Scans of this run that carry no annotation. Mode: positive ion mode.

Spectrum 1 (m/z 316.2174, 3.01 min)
m/e	I(rel) [%]
70.065	4
86.096	33
110.070	4
118.064	5
120.079	10
129.100	5
130.063	4
132.078	4
141.101	5
142.064	3
144.079	8
146.057	36
157.130	8
159.088	14
170.058	4
188.067	100
189.071	6
205.093	11

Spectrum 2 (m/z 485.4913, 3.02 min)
m/e	I(rel) [%]
84.080	19
86.095	42
110.069	62
120.078	25
129.100	100
136.073	79
159.087	11
166.084	15
167.089	14
173.125	28
178.083	13
195.084	11
201.118	10
209.089	11
216.130	13
223.103	70
226.115	32
244.124	19

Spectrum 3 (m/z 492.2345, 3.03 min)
m/e	I(rel) [%]
70.065	12
84.080	23
86.095	22
110.069	100
120.079	16
129.100	67
130.083	21
136.072	26
147.110	28
159.089	18
193.104	70
241.107	13
260.190	14
269.101	45
270.104	55
308.112	33
455.177	21
456.180	16

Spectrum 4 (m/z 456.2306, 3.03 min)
m/e	I(rel) [%]
70.064	8
84.080	13
86.095	17
103.052	7
110.069	25
120.078	100
121.081	12
129.100	87
130.060	7
136.073	30
155.077	8
159.088	21
166.082	9
191.115	8
226.113	10
226.151	12
231.120	8
270.104	10

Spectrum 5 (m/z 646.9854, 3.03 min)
m/e	I(rel) [%]
86.095	32
110.070	28
129.100	40
136.073	34
141.099	20
169.093	66
173.125	18
201.117	12
223.105	23
233.124	55
234.127	12
244.124	39
261.119	47
268.160	18
283.125	31
380.174	100
381.179	23
646.985	16

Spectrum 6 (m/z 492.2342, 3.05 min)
m/e	I(rel) [%]
84.080	25
86.096	30
110.069	100
120.078	24
129.100	81
130.084	25
136.072	29
147.110	35
159.088	20
193.105	67
241.107	17
260.193	22
269.101	45
270.104	65
308.111	30
437.166	16
455.177	25
456.181	21

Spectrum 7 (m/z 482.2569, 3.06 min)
m/e	I(rel) [%]
84.080	31
86.095	42
102.054	16
110.069	58
120.079	53
129.099	100
130.063	40
132.078	18
136.072	69
143.116	13
155.079	17
159.088	92
165.051	13
170.057	34
173.124	16
201.120	14
223.103	13
226.114	18

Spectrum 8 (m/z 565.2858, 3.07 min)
m/e	I(rel) [%]
72.080	5
86.095	7
114.090	6
129.099	12
132.099	6
136.072	6
159.110	100
160.112	9
187.103	25
201.119	4
241.124	5
247.123	6
301.145	7
338.176	8
355.202	4
415.216	9
415.717	4
455.212	7

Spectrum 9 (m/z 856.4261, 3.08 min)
m/e	I(rel) [%]
186.120	8
214.114	5
256.124	4
284.118	44
285.121	6
369.206	16
397.201	48
398.204	9
468.274	6
496.267	25
497.228	6
497.269	7
610.308	11
643.318	100
644.321	35
645.324	7
709.373	8
856.425	22

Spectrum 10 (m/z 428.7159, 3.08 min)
m/e	I(rel) [%]
70.065	24
84.080	22
86.095	25
110.069	29
120.079	47
127.084	25
129.100	75
136.073	29
141.099	29
148.057	24
155.078	66
159.087	18
169.093	17
173.125	18
186.119	46
256.124	18
284.118	100
397.202	19

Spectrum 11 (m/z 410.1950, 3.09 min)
m/e	I(rel) [%]
70.065	9
72.080	8
84.080	31
86.096	55
102.053	13
104.052	12
110.069	75
119.047	10
120.078	52
129.100	100
136.073	47
137.076	8
143.115	15
159.088	16
199.174	13
226.114	11
240.133	8
253.161	10

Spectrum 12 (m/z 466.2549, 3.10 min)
m/e	I(rel) [%]
70.065	26
84.043	21
84.080	38
86.095	53
110.069	52
120.078	63
129.099	100
132.099	26
136.073	42
157.104	14
159.089	22
166.082	15
173.124	62
201.120	38
233.145	24
357.217	22
369.143	14
386.171	21

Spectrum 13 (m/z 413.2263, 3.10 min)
m/e	I(rel) [%]
72.080	10
84.079	29
86.095	46
102.054	11
110.069	65
120.078	27
129.100	100
136.073	30
143.114	41
159.088	12
171.110	11
200.134	10
223.151	9
226.114	12
234.120	10
244.126	10
251.143	11
252.103	18

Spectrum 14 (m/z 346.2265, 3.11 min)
m/e	I(rel) [%]
84.080	16
86.095	69
91.053	10
103.051	8
110.069	36
119.048	13
120.078	100
121.081	9
129.099	48
132.097	19
136.074	36
142.120	15
152.104	7
169.131	8
187.141	35
215.135	16
233.145	43
253.160	9

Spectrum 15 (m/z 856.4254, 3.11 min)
m/e	I(rel) [%]
186.120	9
214.114	5
284.118	47
285.122	6
369.206	17
397.201	49
398.205	11
468.273	5
496.267	24
497.228	6
497.270	7
610.306	10
643.317	100
644.320	37
645.323	8
709.375	7
710.375	5
856.424	26

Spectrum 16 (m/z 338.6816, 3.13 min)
m/e	I(rel) [%]
70.065	9
84.080	41
86.095	34
104.051	15
110.068	15
113.069	9
120.078	27
127.048	5
129.099	100
130.061	5
130.103	4
136.073	5
145.057	10
147.109	6
166.058	5
183.144	11
243.168	8
260.191	12

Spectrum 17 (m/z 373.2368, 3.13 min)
m/e	I(rel) [%]
84.044	16
84.080	18
86.095	100
102.053	11
110.068	28
120.078	29
129.100	34
131.115	31
132.099	46
136.073	13
152.104	8
157.130	14
197.124	64
208.093	15
215.134	13
225.117	11
242.145	58
243.129	53

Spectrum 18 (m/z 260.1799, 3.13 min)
m/e	I(rel) [%]
70.066	6
85.027	100
86.030	4
86.096	17
99.079	7
112.082	4
129.072	4
144.100	13
158.088	4
175.116	9
201.107	14
260.180	10

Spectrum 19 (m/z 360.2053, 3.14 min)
m/e	I(rel) [%]
72.081	19
84.044	7
84.080	25
86.095	21
104.051	32
110.069	30
120.078	24
129.098	48
136.073	11
155.113	7
158.096	93
159.094	7
164.071	14
171.145	23
201.118	10
203.117	100
204.122	7
231.116	9

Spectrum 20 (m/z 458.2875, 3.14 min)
m/e	I(rel) [%]
70.065	17
84.080	26
86.096	48
110.070	37
120.079	47
129.099	100
136.073	34
159.088	15
183.144	15
185.161	18
195.107	15
211.139	20
212.089	11
216.129	17
229.115	16
229.149	15
308.190	19
412.248	13

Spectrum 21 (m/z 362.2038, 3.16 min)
m/e	I(rel) [%]
72.081	21
84.080	24
86.095	25
104.051	33
110.069	30
120.079	36
127.085	10
129.100	58
136.073	15
141.100	11
155.116	11
158.097	100
159.099	10
164.071	21
171.146	9
201.120	18
203.116	66
231.118	11

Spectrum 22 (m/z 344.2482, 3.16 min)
m/e	I(rel) [%]
72.081	9
74.059	11
84.080	10
86.095	100
110.068	8
120.079	24
129.100	25
132.099	39
136.074	17
142.119	43
152.104	32
169.130	16
185.161	19
187.141	50
197.126	14
215.134	22
229.149	20
233.145	44

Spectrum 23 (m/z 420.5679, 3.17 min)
m/e	I(rel) [%]
70.065	12
86.095	12
110.069	65
169.130	22
185.100	14
199.104	8
221.099	11
227.098	9
253.161	100
254.164	16
267.104	9
270.187	46
271.189	8
341.260	20
368.270	10
369.255	18
378.134	10
412.295	25

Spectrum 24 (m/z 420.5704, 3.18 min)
m/e	I(rel) [%]
70.065	15
86.096	16
110.070	73
129.101	12
169.131	20
185.101	15
211.143	8
221.099	10
227.099	10
253.163	100
254.166	15
267.106	8
270.189	50
341.262	20
368.272	10
369.257	15
378.136	10
412.298	24

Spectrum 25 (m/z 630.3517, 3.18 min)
m/e	I(rel) [%]
70.066	12
86.096	24
110.070	66
120.079	18
129.101	37
136.073	15
169.131	61
187.105	15
197.125	40
231.167	16
253.162	22
328.219	48
440.291	12
466.746	42
467.247	28
550.807	19
564.802	15
630.352	100

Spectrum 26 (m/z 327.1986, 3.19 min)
m/e	I(rel) [%]
72.080	5
74.060	5
86.096	20
101.069	7
110.070	100
120.079	9
129.099	14
136.073	6
145.095	23
157.131	19
164.116	6
166.058	11
178.132	7
185.126	5
223.150	6
237.132	8
251.150	6
269.158	26

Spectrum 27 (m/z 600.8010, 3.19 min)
m/e	I(rel) [%]
84.080	23
86.096	23
104.051	25
110.070	25
129.100	100
136.073	32
157.095	19
173.126	25
182.079	23
185.090	33
186.087	20
189.067	18
240.131	33
428.910	20
512.231	27
580.338	28
580.839	19
593.328	31

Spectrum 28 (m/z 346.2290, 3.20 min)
m/e	I(rel) [%]
84.080	11
86.097	65
103.054	12
104.052	31
110.070	35
120.079	85
121.086	6
127.085	12
129.100	35
136.074	30
144.063	7
147.045	48
157.131	23
159.088	7
164.072	100
166.086	13
187.106	8
235.107	20

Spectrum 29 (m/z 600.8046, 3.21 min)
m/e	I(rel) [%]
70.066	19
84.080	22
86.097	22
104.052	33
110.071	27
113.071	16
120.080	16
129.101	100
136.074	50
157.096	28
165.054	16
173.127	22
182.078	16
185.091	28
240.134	28
512.234	19
580.339	27
593.329	19

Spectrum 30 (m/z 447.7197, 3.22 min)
m/e	I(rel) [%]
70.066	9
84.045	9
84.081	17
86.097	48
110.071	100
120.080	46
129.101	59
136.075	33
157.131	9
173.126	16
201.122	13
228.112	10
229.116	9
251.149	11
273.132	15
301.128	15
322.185	10
437.212	9

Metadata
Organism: Mus musculus
Acquired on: impact
Sample: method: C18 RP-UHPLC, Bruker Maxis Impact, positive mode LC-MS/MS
